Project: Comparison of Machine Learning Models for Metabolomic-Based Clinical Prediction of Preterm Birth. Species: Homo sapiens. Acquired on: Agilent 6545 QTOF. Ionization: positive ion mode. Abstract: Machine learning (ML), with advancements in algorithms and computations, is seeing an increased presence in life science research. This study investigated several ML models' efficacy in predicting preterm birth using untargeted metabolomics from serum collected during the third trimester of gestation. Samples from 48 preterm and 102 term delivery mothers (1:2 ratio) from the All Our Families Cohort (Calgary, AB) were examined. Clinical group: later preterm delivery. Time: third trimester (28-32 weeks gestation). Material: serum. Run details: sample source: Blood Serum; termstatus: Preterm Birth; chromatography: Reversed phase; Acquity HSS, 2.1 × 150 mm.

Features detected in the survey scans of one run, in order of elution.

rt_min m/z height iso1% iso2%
17.27 943.988 3.3e2 - -
17.35 430.913 3.6e2 - -
17.35 959.962 2.9e2 - -
17.39 925.014 2.9e2 - -
17.40 943.988 3.5e2 - -
17.43 430.912 2.9e2 - -
17.68 430.912 2.7e2 - -
17.73 959.962 3.3e2 - -
17.74 430.912 3.1e2 - -
17.77 943.987 3.1e2 - -
17.84 943.988 2.9e2 - -
17.88 959.961 2.8e2 - -
17.88 294.938 2.4e2 - -
17.94 943.988 2.9e2 - -
17.96 338.341 2.4e2 - -
18.01 430.913 2.8e2 - -
18.11 959.961 2.7e2 - -
18.18 925.015 3.1e2 - -
18.30 294.938 2.4e2 - -
18.35 943.986 2.9e2 - -
18.36 959.963 2.9e2 - -
18.43 943.987 3.1e2 - -
18.44 430.911 2.9e2 - -
18.50 925.015 3.1e2 - -
18.54 959.961 2.8e2 - -
18.57 925.014 2.7e2 - -
18.58 943.989 2.8e2 - -
18.67 430.912 2.7e2 - -
18.71 925.014 2.8e2 - -
18.74 959.962 2.7e2 - -
18.74 943.987 3.4e2 - -
18.84 959.960 3.0e2 - -
